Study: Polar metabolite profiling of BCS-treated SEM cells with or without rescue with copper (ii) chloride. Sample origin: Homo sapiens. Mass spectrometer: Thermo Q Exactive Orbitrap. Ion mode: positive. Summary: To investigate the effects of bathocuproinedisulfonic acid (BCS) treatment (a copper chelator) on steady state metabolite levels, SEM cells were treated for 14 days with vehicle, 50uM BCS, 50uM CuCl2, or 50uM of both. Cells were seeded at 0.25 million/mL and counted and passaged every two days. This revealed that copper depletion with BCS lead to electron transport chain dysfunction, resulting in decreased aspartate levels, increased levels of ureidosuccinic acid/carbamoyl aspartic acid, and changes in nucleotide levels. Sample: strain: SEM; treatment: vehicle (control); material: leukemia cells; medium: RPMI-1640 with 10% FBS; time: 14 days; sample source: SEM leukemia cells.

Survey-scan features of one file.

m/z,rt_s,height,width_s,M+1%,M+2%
133.073,527,3.0e5,9,-,-
135.095,527,2.5e5,13,-,-
132.081,527,2.3e5,10,-,-
430.134,527,1.9e5,9,-,-
131.332,527,1.6e5,9,-,-
227.066,527,1.5e5,18,-,-
168.065,527,1.4e5,30,-,-
139.075,527,1.1e5,38,-,-
302.133,527,1.0e5,22,-,-
137.096,527,9.8e4,45,-,-
219.174,527,9.2e4,30,-,-
302.243,527,7.7e4,24,-,-
259.108,528,8.1e5,15,-,-
104.107,528,6.4e5,12,-,-
251.124,528,4.7e5,16,-,-
432.142,528,3.5e5,12,-,-
258.087,528,3.5e5,13,-,-
375.197,528,2.3e5,12,-,-
676.056,528,2.3e5,10,-,-
287.075,528,1.4e5,10,-,-
193.134,528,1.2e5,40,-,-
469.196,528,9.5e4,9,-,-
146.118,528,8.7e4,21,-,-
230.175,528,8.6e4,18,-,-
296.065,529,6.1e5,9,-,-
454.125,529,2.3e5,9,-,-
260.134,529,2.2e5,12,-,-
256.109,529,2.1e5,12,-,-
71.073,529,1.9e5,9,-,-
221.018,529,1.6e5,10,-,-
114.066,529,1.2e5,10,-,-
166.062,529,1.2e5,7,-,-
431.145,529,1.1e5,7,-,-
118.065,529,1.0e5,40,-,-
175.123,529,8.5e4,31,-,-
133.083,529,7.3e4,9,-,-
75.055,529,6.8e4,6,-,-
175.148,529,6.8e4,10,-,-
515.212,531,3.6e5,7,-,-
98.984,531,3.3e5,9,-,-
361.086,531,1.9e5,10,-,-
445.381,531,1.0e5,24,-,-
240.099,531,8.8e4,7,-,-
362.083,532,7.3e5,12,-,-
414.063,532,1.7e5,10,-,-
427.087,532,1.4e5,6,-,-
316.162,532,1.4e5,10,-,-
120.044,532,1.2e5,12,-,-
283.109,532,1.0e5,7,-,-
115.075,532,1.0e5,74,-,-
144.102,532,9.6e4,18,-,-
112.076,532,9.6e4,24,-,-
212.164,532,9.5e4,37,-,-
179.064,532,7.9e4,15,-,-
284.106,534,4.4e5,12,-,-
164.092,534,3.3e5,16,-,-
175.072,534,2.9e5,9,-,-
294.109,534,2.8e5,13,-,-
499.215,534,1.7e5,7,-,-
461.358,534,1.4e5,68,-,-
688.107,534,1.2e5,12,-,-
681.476,534,1.2e5,43,-,-
228.232,534,1.1e5,64,-,-
581.008,534,1.0e5,10,-,-
252.997,534,9.9e4,67,-,-
266.064,534,8.8e4,9,-,-
204.044,534,6.7e4,13,-,-
185.154,534,6.1e4,13,-,-
177.160,535,4.3e5,64,-,-
186.087,535,2.0e5,18,-,-
156.102,535,9.5e4,42,-,-
357.078,535,8.2e4,6,-,-
232.101,535,7.6e4,12,-,-
367.037,535,7.2e4,7,-,-
230.113,537,4.0e5,12,-,-
127.020,537,1.4e5,10,-,-
168.138,537,1.1e5,43,-,-
234.097,537,1.1e5,9,-,-
169.086,537,1.0e5,36,-,-
440.060,537,9.1e4,6,-,-
421.321,537,8.1e4,13,-,-
116.143,537,7.5e4,22,-,-
119.045,537,6.7e4,9,-,-
230.066,537,6.5e4,9,-,-
345.055,538,2.5e5,16,-,-
243.097,538,1.2e5,37,-,-
539.022,538,1.1e5,6,-,-
313.175,538,8.1e4,7,-,-
173.056,540,7.4e5,9,-,-
773.070,540,6.9e5,9,20,33
275.087,540,6.7e5,13,11,-
228.111,540,6.4e5,10,-,-
523.047,540,5.9e5,9,-,-
398.031,540,5.7e5,10,-,-
137.071,540,4.8e5,21,-,-
339.107,540,4.4e5,9,-,-
501.065,540,3.9e5,9,-,-
312.092,540,3.4e5,28,-,-
405.208,540,3.3e5,13,-,-
291.082,540,3.1e5,13,-,-
